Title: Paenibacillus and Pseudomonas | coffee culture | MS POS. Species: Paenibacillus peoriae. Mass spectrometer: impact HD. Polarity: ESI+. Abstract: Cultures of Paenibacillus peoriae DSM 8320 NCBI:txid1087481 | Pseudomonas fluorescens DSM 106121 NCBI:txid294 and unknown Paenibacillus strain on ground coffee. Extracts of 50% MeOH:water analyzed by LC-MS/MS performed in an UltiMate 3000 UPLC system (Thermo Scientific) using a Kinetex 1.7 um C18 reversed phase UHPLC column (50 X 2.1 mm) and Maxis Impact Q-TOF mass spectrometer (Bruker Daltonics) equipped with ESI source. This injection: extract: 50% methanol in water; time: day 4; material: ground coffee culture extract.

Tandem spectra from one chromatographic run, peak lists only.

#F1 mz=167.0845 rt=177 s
95.0134 11
97.0286 5
109.0325 43
110.0378 4
111.0122 10
121.0343 5
123.0139 7
124.0229 12
125.0311 12
133.0137 5
137.0332 87
138.0409 100
139.0448 7
148.0397 8
152.0582 9
167.0865 15

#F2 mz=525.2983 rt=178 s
86.0474 24
110.0281 89
111.0312 6
120.0392 5
138.0272 5
156.0429 7
158.0836 21
163.0063 5
166.0280 7
181.0768 7
209.0759 16
223.1273 4
227.0887 100
228.0921 12
234.0993 4
251.1278 7
340.1833 7
436.2476 11
522.1755 9
522.2072 10
522.2469 7
522.2988 7
523.2122 12
523.3029 5
525.2977 26

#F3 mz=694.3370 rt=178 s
86.0468 20
110.0281 84
136.0367 11
155.0574 52
156.0426 54
159.0579 100
160.0601 12
163.0042 22
187.0582 8
193.0798 7
195.0549 6
211.1172 7
212.0756 8
221.0778 9
240.0741 19
296.1331 8
324.1342 12
325.1214 6
341.1552 15
342.1436 18
353.1683 12
354.1600 7
430.1718 7
431.1941 7
565.2844 11
649.3090 10
650.3206 7
676.3222 10
677.3097 11
678.3268 6
691.2588 27
691.3415 31
692.2632 26
692.2990 28
692.3401 27
694.3341 87

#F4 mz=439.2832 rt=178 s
70.0121 25
80.9845 15
86.0486 37
98.0138 10
110.0276 13
120.0394 32
126.0157 13
126.0871 10
136.0378 24
137.0223 16
150.0563 18
155.1189 27
167.1217 23
170.0831 10
177.0224 15
183.1191 42
188.0434 10
190.0571 11
195.0570 10
211.1166 51
217.0689 10
229.1303 100
230.1328 18
232.0713 11
242.0930 11
244.0746 10
326.1912 76
327.1971 10
394.1477 10
394.1976 12
420.1376 11
420.1758 10
422.1511 13
436.2047 19
437.1666 43
437.2023 46

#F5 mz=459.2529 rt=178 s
70.0125 26
80.9842 13
86.0470 24
98.0499 21
110.0264 14
120.0391 24
136.0359 10
137.0247 10
140.1082 12
150.0557 11
152.0350 10
160.0426 10
163.0050 34
164.0404 14
169.1005 23
177.0234 11
190.0570 16
195.0585 27
197.1005 18
202.0588 11
203.0626 10
214.0626 10
232.0695 10
243.0948 12
263.1180 100
263.1549 12
264.1204 18
266.0887 11
281.1105 10
282.0915 10
360.1801 57
361.1834 14
440.1988 10
442.1788 14
456.1935 42
457.1989 53

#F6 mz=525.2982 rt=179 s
80.9837 6
84.0315 5
86.0477 34
110.0283 100
111.0334 7
120.0387 8
138.0272 6
156.0420 11
158.0834 19
163.0055 7
166.0282 8
169.0983 5
170.0853 6
172.1013 9
181.0767 6
186.0804 5
195.0583 8
197.1008 6
209.0753 19
214.0815 9
227.0894 82
228.0932 10
229.1314 5
232.0724 5
235.1181 6
251.1293 9
265.1316 5
334.0916 11
340.1832 6
366.1219 6
436.2506 7
522.1783 22
522.2869 9
522.3187 7
523.2252 19
525.2963 30

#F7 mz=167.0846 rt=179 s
79.9981 4
95.0133 13
97.0286 9
105.0119 6
107.0175 5
109.0093 9
109.0338 31
110.0148 8
111.0140 5
113.0286 4
115.0113 10
120.0409 7
121.0366 11
122.0188 5
122.0426 5
123.0142 20
124.0231 14
125.0307 6
131.0283 4
133.0134 29
137.0330 100
138.0403 69
139.0010 11
139.0450 7
141.0176 5
146.0235 8
147.0315 14
148.0402 31
149.0434 7
151.0493 8
152.0597 37
165.0672 5
167.0858 20

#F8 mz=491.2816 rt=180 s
70.0121 21
86.0482 29
110.0275 46
120.0409 35
136.0378 61
137.0226 30
147.0082 100
152.0727 21
163.0062 26
169.1012 27
180.0752 24
187.0743 19
189.0253 21
195.0578 29
197.1001 37
213.0660 35
233.1043 68
256.0786 18
257.1090 31
261.1035 42
293.1368 89
294.1390 27
295.1483 33
297.0611 22
299.1205 39
311.1481 61
317.1372 34
329.1597 99
330.1629 33
392.2067 46
472.1697 19
488.1927 43
488.2250 46
489.1770 55
489.2191 65
491.2795 38

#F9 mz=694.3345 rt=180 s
86.0483 23
110.0281 70
120.0401 13
129.0630 7
136.0371 19
155.0578 62
156.0425 79
157.0459 9
159.0572 100
163.0052 25
177.0242 9
183.1177 8
211.1171 8
221.1040 7
240.0760 28
283.1214 7
285.1037 9
286.0839 8
296.1335 9
324.1302 19
325.1129 12
325.1699 10
342.1455 15
353.1679 20
403.1957 7
531.2419 9
539.2563 12
540.2487 8
648.3300 10
649.3175 10
677.2996 9
691.2629 25
691.3323 39
692.2855 33
692.3509 40
694.3372 92

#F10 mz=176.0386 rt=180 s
80.9844 16
88.9904 14
95.0033 26
103.0091 34
106.0202 15
108.0013 27
115.0119 17
117.0163 35
118.0216 18
120.0394 23
121.0361 71
130.0254 100
131.0315 51
132.0415 43
133.0136 56
134.0214 59
135.0532 46
136.0609 66
144.0449 15
145.0411 22
146.0224 27
146.0499 25
147.0293 17
148.0391 81
150.0195 23
158.0250 24
159.0332 17
160.0445 26
160.0642 29
161.0499 16
162.0203 13
163.0291 20
173.0503 16
174.0586 89
174.0955 14
176.0395 86

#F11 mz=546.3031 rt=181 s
72.0280 1
84.0320 2
86.0479 2
116.0286 1
120.0392 1
136.0369 1
147.0082 4
163.0047 2
177.0250 1
183.1178 1
195.0589 12
196.0622 1
211.1174 2
261.1031 1
263.1153 1
295.1511 2
313.1631 5
354.1229 1
366.2307 30
367.2347 8
384.2425 24
385.2457 6
529.2057 1
543.2324 4
544.2068 6
544.2769 4
546.3041 100

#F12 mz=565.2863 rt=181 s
86.0479 5
110.0283 97
111.0316 6
132.0420 5
136.0377 4
155.0580 33
156.0420 95
157.0457 7
159.0578 100
160.0600 10
163.0048 5
170.0276 5
181.1388 6
187.0573 7
197.1006 9
225.1350 5
279.1060 5
289.1003 6
296.1327 10
313.1636 4
324.1303 11
325.1144 10
341.1581 5
342.1420 11
520.2637 14
521.2667 6
548.2617 7
562.2111 8
563.2435 11
563.3477 5
565.2863 39

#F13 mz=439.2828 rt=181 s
70.0127 28
80.9835 9
86.0475 27
98.0150 9
110.0270 10
116.0292 28
120.0389 15
126.0152 10
126.0881 18
131.0107 7
136.0379 20
137.0226 10
150.0567 8
155.1190 8
183.1189 100
184.1207 13
195.0587 11
195.0814 7
202.0593 8
204.0735 8
205.0602 9
206.0587 7
211.1177 84
212.1217 11
229.1302 63
230.1328 10
245.0634 8
283.1249 8
324.2142 7
326.1914 30
327.1926 10
396.1807 8
420.1339 11
436.1795 13
437.1738 38
439.2823 8

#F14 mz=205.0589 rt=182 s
91.0066 6
115.0118 24
116.0192 14
117.0275 25
122.0200 10
123.0038 5
123.0276 4
131.0454 5
133.0379 5
134.0221 5
136.0375 5
138.0171 8
141.0331 19
144.0206 22
144.0416 5
145.0284 36
146.0270 8
147.0077 9
147.0319 6
148.0396 7
159.0238 9
159.0515 11
160.0421 10
161.0249 8
161.0482 9
162.0331 22
162.0567 9
163.0414 23
176.0389 4
177.0697 4
178.0550 100
179.0583 13
187.0528 14
190.0329 13
203.0507 4
205.0591 74

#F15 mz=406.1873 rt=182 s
70.0132 13
80.9836 31
83.9970 14
86.0479 28
96.0000 11
98.0510 100
110.0286 13
120.0405 36
132.0626 12
136.0374 87
141.0271 12
148.0286 15
150.0560 83
152.0721 18
166.0535 12
166.0903 25
174.0601 12
176.0386 14
186.0590 16
187.0678 12
195.0579 14
202.0579 15
205.0605 11
209.1029 13
214.0795 17
216.0734 12
230.0607 12
240.0784 15
247.0853 17
261.1748 12
263.1536 20
270.0934 12
390.1566 14
404.1610 46
404.1830 45
404.2438 31

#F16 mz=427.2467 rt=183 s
70.0117 7
83.9951 8
86.0478 100
87.0512 7
120.0388 6
137.0217 5
140.1072 4
154.0876 7
163.0063 4
169.1008 9
174.0613 4
183.1190 20
190.0563 4
195.0589 9
197.1002 74
198.1027 10
203.1111 22
211.1183 11
225.0974 10
231.1463 8
233.1393 6
267.1280 7
328.2071 11
424.1729 5
425.1732 9
425.1982 11
425.2398 8

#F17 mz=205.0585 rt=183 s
91.0064 18
108.0017 16
115.0122 38
116.0190 34
117.0270 37
120.0412 14
122.0191 19
131.0449 16
132.0420 25
134.0222 18
135.0548 15
136.0369 30
141.0333 22
144.0212 35
145.0285 55
146.0251 22
147.0319 24
147.0530 16
148.0390 22
150.0548 15
159.0564 36
160.0411 65
161.0422 29
161.0731 16
162.0329 36
162.0574 34
163.0412 35
163.0899 15
176.0396 16
178.0553 100
187.0548 39
188.0410 29
190.0338 29
192.0125 35
203.0505 15
205.0593 96

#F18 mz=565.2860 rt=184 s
86.0484 8
110.0282 78
120.0403 5
130.0264 4
132.0416 5
136.0383 4
155.0579 28
156.0423 100
157.0438 5
159.0579 93
160.0604 11
163.0046 4
170.0290 5
181.1389 11
187.0580 5
195.0587 5
197.1008 7
211.1181 4
215.1127 5
225.1352 8
226.0949 7
227.0892 4
229.1305 7
279.1038 6
296.1315 7
324.1281 8
325.1136 14
342.1433 12
343.1459 4
520.2644 13
548.2573 6
562.2198 12
562.3144 11
563.2324 13
563.3146 8
565.2870 34

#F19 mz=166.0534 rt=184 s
104.0055 8
105.0127 10
109.0086 28
120.0404 5
122.0197 5
124.0354 20
133.0138 63
140.0341 4
147.0325 4
148.0396 100
149.0429 10
151.0282 7
152.0595 6
166.0531 33

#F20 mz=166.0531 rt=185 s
104.0047 6
105.0133 9
109.0087 27
110.0159 4
123.0046 5
124.0354 21
133.0134 46
134.0185 5
148.0398 100
149.0439 8
151.0274 10
166.0533 27

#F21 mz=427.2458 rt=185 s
70.0118 11
80.9842 10
83.9954 11
86.0478 100
120.0395 12
137.0218 14
148.0407 9
154.0872 17
162.0581 10
176.0416 8
178.0547 10
183.1187 24
185.1000 11
188.0421 11
190.0580 9
192.0699 9
195.0595 12
197.1001 67
198.1010 8
203.1107 24
211.1219 8
216.0959 18
225.0983 12
232.0734 9
267.1283 27
269.1076 9
296.1096 8
313.1394 18
408.1361 11
408.1738 8
410.1493 10
411.1457 9
424.1661 9
424.2073 8
425.1694 38
425.1964 36

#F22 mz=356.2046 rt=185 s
83.9952 18
86.0481 100
95.9997 13
96.0345 15
98.0505 16
108.0004 13
120.0398 21
126.0155 18
129.0268 25
132.0622 20
136.0385 16
150.0560 14
160.0416 16
163.0048 14
163.0884 25
181.1391 17
187.0659 15
190.0573 17
197.0997 71
200.0820 14
242.0592 13
244.0775 14
294.0932 14
296.0749 14
298.0918 13
298.1259 13
308.1099 15
310.0947 13
310.1262 13
312.1050 16
337.1411 14
338.1295 17
340.1045 12
340.1374 15
354.1212 83
354.1588 99

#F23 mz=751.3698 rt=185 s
70.0117 13
86.0486 10
110.0263 10
120.0396 11
136.0361 15
156.0419 10
163.0070 15
166.0526 27
169.1003 16
177.0229 8
181.0654 12
195.0597 9
197.0996 28
209.0646 12
211.1178 16
233.1039 36
261.1019 49
262.0999 10
263.1184 77
264.1255 13
326.1566 56
327.1600 13
342.1674 9
360.1790 33
367.2223 9
374.1614 12
383.2171 17
392.1710 21
461.2339 21
489.2295 93
490.2304 34
588.3026 15
748.3508 30
749.2734 23
749.3694 37
751.3703 100

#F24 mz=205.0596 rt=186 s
80.9838 15
103.0095 14
108.0011 12
117.0268 12
118.0233 13
120.0397 9
122.0191 13
123.0156 15
130.0261 29
133.0141 53
133.0379 8
134.0209 26
136.0372 10
144.0215 10
144.0426 13
145.0326 10
146.0235 29
147.0299 15
147.0548 11
148.0394 100
149.0451 12
150.0559 8
158.0262 71
159.0293 16
159.0584 8
160.0417 18
161.0450 13
162.0574 24
163.0298 10
176.0391 31
176.0750 10
178.0560 28
186.0241 9
187.0322 8
187.0528 9
188.0412 12

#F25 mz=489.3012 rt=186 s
70.0125 22
80.9845 10
83.9958 9
84.0319 20
86.0475 47
98.0507 11
110.0286 19
120.0388 23
136.0374 14
137.0221 15
141.0281 11
152.0719 59
153.0703 9
156.0417 10
163.0042 15
180.0708 44
183.1181 15
189.0252 10
195.0574 21
209.1010 12
215.1117 9
227.1140 24
231.0896 13
231.1251 11
233.1411 11
235.1201 13
239.1148 11
242.1272 14
243.1114 13
244.0763 11
284.1073 8
330.1546 9
472.1730 9
486.2038 28
487.2048 38
489.3021 100

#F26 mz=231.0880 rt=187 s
121.0354 32
199.0586 18
215.0554 100
216.0624 48
217.0657 5
231.0891 48

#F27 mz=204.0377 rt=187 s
103.0086 13
105.0262 14
115.0119 19
117.0262 19
118.0236 88
119.0296 22
120.0397 18
122.0189 13
130.0254 32
131.0324 15
132.0421 21
133.0146 50
134.0201 22
144.0433 18
145.0326 20
146.0245 27
147.0335 19
147.0553 13
148.0401 100
149.0438 13
158.0252 64
159.0304 20
160.0416 45
161.0490 24
162.0325 18
162.0570 13
163.0356 15
175.0310 31
176.0384 27
176.0763 15
178.0546 56
186.0243 15
188.0428 13
190.0552 14
202.0592 27
204.0378 71

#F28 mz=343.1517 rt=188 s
86.0479 13
95.9981 65
120.0399 86
121.0445 10
128.0098 12
146.0239 100
147.0289 15
149.0262 8
160.0422 13
162.0573 9
164.0383 8
166.0528 26
168.1051 10
172.0433 8
174.0601 8
184.0668 25
186.0605 9
188.0763 9
190.0563 10
192.0358 8
202.0598 11
216.0753 9
228.0747 10
256.0730 10
282.0965 11
284.1060 8
296.1103 12
298.1281 9
300.1049 9
324.1086 16
325.1443 8
326.1216 13
327.1197 10
341.1396 29
341.1739 26
343.1524 75

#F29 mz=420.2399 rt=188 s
70.0130 41
80.9832 26
86.0464 19
91.0080 15
95.9978 28
97.0185 17
98.0506 20
110.0292 20
120.0392 32
125.0301 16
137.0214 16
141.0300 24
150.0562 37
160.0423 24
162.0223 26
166.0557 15
166.0894 90
176.0753 16
181.1024 16
188.0397 18
190.0564 26
194.0901 15
195.0596 32
208.0668 15
209.1017 25
214.0458 17
226.1552 20
231.0829 16
248.1102 16
258.0901 22
281.1303 30
403.1543 17
404.1352 17
417.1899 29
418.1601 88
420.2389 100

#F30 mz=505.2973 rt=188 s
70.0125 7
80.9834 3
83.0001 2
95.9979 2
141.0283 7
152.0718 48
153.0746 5
155.0471 3
180.0712 35
181.0738 5
181.1032 2
183.1187 7
209.1020 9
211.1165 4
231.1470 2
328.2084 4
360.2159 4
406.2246 13
407.2263 3
503.2127 2
505.2979 100

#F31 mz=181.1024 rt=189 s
95.0134 11
109.0327 14
111.0482 18
121.0354 5
123.0246 4
125.0301 7
137.0322 5
138.0410 100
139.0484 63
140.0505 5
181.1047 15

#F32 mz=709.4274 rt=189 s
70.0122 8
86.0481 10
110.0287 9
163.0055 8
183.1189 78
184.0783 38
184.1222 9
211.1172 100
212.1201 11
241.1049 19
269.1048 25
309.1410 6
310.1971 32
311.2018 5
339.2264 5
340.1845 8
343.1838 14
367.2217 22
368.1795 26
369.1821 5
400.2123 11
422.2288 5
479.2521 7
481.2697 8
499.2847 9
550.3293 23
551.3393 6
578.3303 23
579.3326 6
691.4158 8
706.2692 11
706.3488 16
707.2965 15
707.3403 14
707.3860 16
709.4272 86

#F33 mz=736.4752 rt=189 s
86.0466 13
98.0503 66
110.0278 13
120.0408 9
136.0387 13
156.0418 10
163.0057 17
181.1390 97
184.0790 8
193.1411 42
211.1167 10
211.1532 48
212.1552 8
226.0926 9
227.0834 8
237.1366 100
238.1377 15
239.1519 54
240.1550 10
244.1076 32
245.1047 7
269.1048 9
338.2296 39
395.2542 29
396.2565 9
578.3635 20
579.3685 7
606.3591 66
607.3644 22
719.4444 34
720.4526 10
733.3163 24
733.3889 25
734.2914 28
734.3359 31
736.4733 78

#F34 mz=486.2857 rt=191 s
70.0122 16
80.9826 13
83.9953 20
84.0322 19
86.0481 100
98.0511 22
101.0262 23
110.0279 21
116.0283 15
120.0400 26
128.1041 44
131.0780 36
132.0630 28
136.0362 29
152.0728 44
156.0425 17
180.0712 41
182.0875 13
183.1179 18
195.0574 26
197.0977 31
209.1018 17
211.1155 15
225.0993 19
227.1145 44
230.1122 33
231.0861 18
242.1274 100
243.1132 61
244.0756 15
244.1116 15
260.1412 19
304.1491 16
483.2050 32
483.2433 27
484.1933 64

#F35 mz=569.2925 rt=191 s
70.0124 5
80.9836 3
86.0477 8
95.9976 3
110.0277 8
120.0404 4
136.0370 6
152.0719 29
153.0738 4
156.0421 5
159.0564 5
163.0058 3
180.0709 16
183.1192 6
195.0568 3
202.0609 3
202.1150 4
211.1156 4
214.0816 3
216.0964 20
218.0557 3
231.0866 5
233.0991 3
259.0854 9
270.0912 3
283.1233 3
328.2073 3
340.1404 3
341.1608 4
360.1840 3
410.2002 3
456.2066 15
457.2106 5
566.2559 9
567.2407 12
569.2946 100

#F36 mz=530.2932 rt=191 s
70.0127 13
80.9837 5
86.0477 6
98.0499 10
110.0273 10
120.0393 16
127.0474 32
136.0378 7
150.0202 5
155.0467 46
156.0453 12
163.0069 10
173.0605 7
174.0610 5
177.0228 12
183.1178 9
191.0891 5
192.0725 6
195.0590 11
197.1010 5
214.0822 16
229.1300 100
230.1334 15
231.0821 9
232.0761 5
245.0869 5
246.0919 9
256.0757 5
264.1036 5
274.1301 6
276.1053 5
284.1155 9
302.1331 10
527.2308 16
528.2170 25
530.2978 12

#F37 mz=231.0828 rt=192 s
91.0069 10
118.0236 12
121.0361 18
128.0214 9
129.0304 13
134.0210 11
141.0319 11
144.0428 11
152.0292 10
157.0306 15
159.0600 10
160.0415 25
161.0263 15
167.0512 20
170.0375 12
171.0472 11
173.0288 18
174.0404 12
174.0580 18
175.0431 22
185.0683 12
186.0611 14
187.0425 12
187.0673 13
188.0521 22
188.0742 11
189.0633 11
190.0331 12
195.0512 16
198.0402 12
201.0265 27
213.0730 10
215.0551 55
216.0550 54
229.0773 10
231.0792 100

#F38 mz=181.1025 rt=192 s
109.0326 10
111.0488 5
123.0142 17
123.0512 4
124.0227 4
125.0296 4
137.0333 100
138.0403 28
139.0489 19
151.0508 19
152.0594 53
153.0649 7
181.1033 17

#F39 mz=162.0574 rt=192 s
88.9908 3
91.0068 4
92.0023 3
93.0105 2
103.0096 3
104.0052 2
106.0206 8
107.0271 2
108.0373 2
115.0118 2
117.0162 3
118.0231 7
119.0307 5
120.0396 44
121.0435 4
130.0267 3
134.0215 12
134.0573 4
135.0313 2
144.0439 7
147.0303 5
160.0444 3
162.0577 100

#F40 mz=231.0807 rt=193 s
91.0063 22
120.0402 20
122.0176 20
129.0303 24
134.0213 18
146.0238 26
147.0563 18
148.0374 28
157.0308 18
160.0419 39
161.0413 16
162.0240 17
162.0575 21
164.0371 16
167.0515 26
170.0292 16
172.0467 29
173.0305 18
173.0472 18
174.0343 16
174.0602 30
175.0436 20
176.0399 22
185.0767 16
186.0623 46
187.0674 32
188.0458 26
188.0741 26
201.0409 19
203.0910 16
215.0570 33
215.0923 22
216.0546 47
229.0762 31
229.1147 30
231.0786 100
